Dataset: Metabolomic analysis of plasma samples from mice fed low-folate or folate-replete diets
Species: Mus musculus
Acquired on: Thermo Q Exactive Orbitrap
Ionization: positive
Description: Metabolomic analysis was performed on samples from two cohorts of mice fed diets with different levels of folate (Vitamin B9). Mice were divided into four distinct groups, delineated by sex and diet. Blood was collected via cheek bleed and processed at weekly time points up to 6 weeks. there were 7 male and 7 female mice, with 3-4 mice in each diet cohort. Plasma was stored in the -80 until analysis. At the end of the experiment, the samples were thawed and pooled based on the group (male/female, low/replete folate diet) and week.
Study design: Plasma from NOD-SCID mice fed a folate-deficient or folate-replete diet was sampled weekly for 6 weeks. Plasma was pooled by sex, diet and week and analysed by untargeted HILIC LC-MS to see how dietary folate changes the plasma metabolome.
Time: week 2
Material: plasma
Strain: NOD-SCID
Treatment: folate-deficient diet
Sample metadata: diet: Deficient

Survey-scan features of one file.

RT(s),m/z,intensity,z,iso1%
447,166.048,2.3e5,-,-
447,759.105,1.7e5,-,-
447,963.250,1.7e5,-,-
447,154.026,1.6e5,-,-
447,163.111,1.5e5,-,-
447,278.123,1.2e5,-,-
448,116.065,9.0e5,-,-
448,219.019,8.6e5,-,-
448,892.574,3.6e5,-,-
448,116.080,3.5e5,-,-
448,231.134,2.0e5,-,-
448,969.917,2.0e5,-,-
448,878.439,1.8e5,-,-
448,404.148,1.5e5,-,-
449,160.035,8.9e5,-,-
449,157.097,4.6e5,-,-
449,221.017,3.4e5,-,-
449,194.048,2.9e5,-,-
449,737.253,2.3e5,-,-
449,371.122,2.0e5,-,-
449,981.925,1.9e5,-,-
449,74.072,1.6e5,-,-
451,138.053,7.1e5,-,-
451,732.242,5.3e5,-,-
451,121.087,3.6e5,-,-
451,498.281,3.4e5,-,-
451,763.994,3.2e5,-,-
451,333.172,2.2e5,-,-
451,368.166,2.1e5,-,-
451,872.326,2.0e5,-,-
451,142.086,1.9e5,-,-
451,958.694,1.9e5,-,-
451,194.102,1.1e5,-,-
452,893.719,3.7e5,-,-
452,986.117,1.8e5,-,-
452,205.004,1.5e5,-,-
452,107.632,1.3e5,-,-
452,128.071,1.2e5,-,-
452,107.595,1.1e5,-,-
452,171.138,9.5e4,-,-
453,116.079,3.8e5,-,-
453,241.155,3.6e5,-,-
453,963.477,2.3e5,3,156
453,963.692,2.2e5,-,-
453,107.645,1.5e5,-,-
453,247.129,1.3e5,-,-
453,107.818,1.3e5,-,-
453,107.619,1.3e5,-,-
454,160.097,6.9e5,-,-
454,217.155,6.5e5,-,-
454,217.118,5.0e5,-,-
454,967.027,4.5e5,-,-
454,981.479,2.3e5,-,-
454,784.132,2.0e5,-,-
454,965.249,1.6e5,-,-
454,224.113,1.6e5,-,-
455,130.067,6.5e5,-,-
455,211.105,4.5e5,-,-
455,143.082,2.7e5,-,-
455,322.847,1.1e5,-,-
456,968.140,9.1e5,-,-
456,871.524,4.4e5,-,-
456,966.804,3.4e5,-,-
456,893.862,2.7e5,-,-
456,966.589,2.1e5,-,-
456,453.234,1.9e5,-,-
456,962.132,1.8e5,-,-
456,971.365,1.7e5,-,-
456,107.607,1.7e5,-,-
458,871.925,6.6e5,-,-
458,876.551,2.7e5,-,-
458,87.399,1.9e5,-,-
458,120.081,1.7e5,-,-
458,205.086,1.4e5,-,-
459,236.073,5.0e5,-,-
459,141.066,2.5e5,-,-
459,966.685,2.1e5,-,-
459,123.040,1.7e5,-,-
459,84.081,1.6e5,-,-
459,971.585,1.6e5,-,-
459,227.079,1.5e5,-,-
460,892.717,8.3e5,-,-
460,182.072,4.3e5,-,-
460,289.139,3.4e5,-,-
460,126.091,2.7e5,-,-
460,113.035,2.6e5,-,-
460,524.371,1.6e5,-,-
461,159.157,7.2e5,-,-
461,121.065,6.7e5,-,-
461,91.054,6.0e5,-,-
461,783.882,5.2e5,-,-
461,797.249,3.3e5,-,-
461,948.351,2.7e5,-,-
461,212.177,2.6e5,-,-
461,183.078,2.5e5,-,-
461,84.508,1.6e5,-,-
462,219.134,6.9e5,-,-
462,212.085,6.9e5,-,-
462,783.757,6.5e5,-,-
462,137.060,4.7e5,-,-
462,95.049,4.4e5,-,-
462,223.108,2.4e5,-,-
462,129.092,2.4e5,-,-
462,84.284,2.2e5,-,-
462,107.632,1.8e5,-,-
462,107.049,1.7e5,-,-
462,241.116,1.5e5,-,-
462,212.079,1.5e5,-,-
462,260.058,1.5e5,-,-
462,155.071,1.4e5,-,-
464,963.583,2.4e5,-,-
464,437.133,1.8e5,-,-
464,164.071,1.7e5,-,-
464,107.607,1.7e5,-,-
464,129.064,1.7e5,-,-
464,77.038,1.6e5,-,-
464,206.081,1.1e5,-,-
464,756.551,1.0e5,-,-
465,204.063,5.3e5,-,-
465,144.096,4.9e5,-,-
465,173.082,4.7e5,-,-
465,967.139,3.2e5,-,-
465,136.071,2.0e5,-,-
465,798.252,1.7e5,-,-
465,860.621,1.5e5,-,-
465,137.073,1.4e5,-,-
465,895.578,1.3e5,-,-
466,972.918,3.3e5,-,-
466,212.179,2.0e5,-,-
466,107.644,1.2e5,-,-
467,783.508,6.8e5,-,-
467,794.117,5.2e5,-,-
467,783.381,4.4e5,-,-
467,875.929,4.0e5,-,-
467,182.090,3.5e5,-,-
467,986.494,2.0e5,-,-
467,988.705,1.8e5,-,-
467,193.134,1.7e5,-,-
467,171.089,1.6e5,-,-
468,875.231,9.5e5,-,-
468,966.694,3.0e5,-,-
468,793.934,2.7e5,-,-
468,963.912,2.6e5,-,-
468,87.399,2.0e5,-,-
468,123.964,1.9e5,-,-
468,496.339,1.9e5,-,-
469,794.390,4.1e5,-,-
469,258.145,1.6e5,-,-
471,783.630,8.3e5,-,-
471,972.032,3.2e5,-,-
471,133.061,2.6e5,-,-
471,784.132,2.4e5,-,-
471,180.069,2.1e5,-,-
471,124.039,1.4e5,-,-
472,970.030,7.7e5,-,-
472,963.805,3.1e5,-,-
472,795.664,2.7e5,-,-
473,972.698,6.3e5,-,-
473,972.478,6.2e5,-,-
473,972.255,6.0e5,1,51
473,871.624,4.5e5,-,-
473,972.587,4.1e5,-,-
473,877.327,2.9e5,-,-
473,988.590,2.4e5,-,-
473,115.050,2.1e5,-,-
473,147.984,1.5e5,-,-
474,794.299,8.0e5,-,-
474,871.726,7.0e5,-,-
474,871.826,6.9e5,-,-
474,794.208,6.4e5,-,-
474,871.927,6.4e5,-,-
474,291.118,5.9e5,-,-
474,969.361,5.2e5,-,-
474,875.730,4.7e5,-,-
474,161.092,4.5e5,-,-
474,794.481,3.4e5,-,-
474,968.029,3.2e5,-,-
475,874.931,6.5e5,2,169
475,162.101,5.9e5,-,-
475,874.029,5.3e5,-,-
475,162.091,3.6e5,-,-
475,871.522,3.5e5,-,-
475,144.066,2.9e5,-,-
475,144.985,1.5e5,-,-
475,322.847,1.4e5,-,-
477,804.549,2.2e5,-,-
477,199.181,1.3e5,-,-
478,872.026,8.8e5,-,-
478,794.026,7.0e5,-,-
478,874.130,5.4e5,-,-
478,973.140,4.5e5,-,-
478,872.224,4.4e5,-,-
478,826.214,4.4e5,-,-
478,743.541,4.3e5,-,-
478,972.144,4.3e5,-,-
478,147.121,3.8e5,-,-
478,874.327,3.3e5,-,-
478,102.091,2.7e5,-,-
478,218.113,1.7e5,-,-
478,814.626,1.3e5,-,-
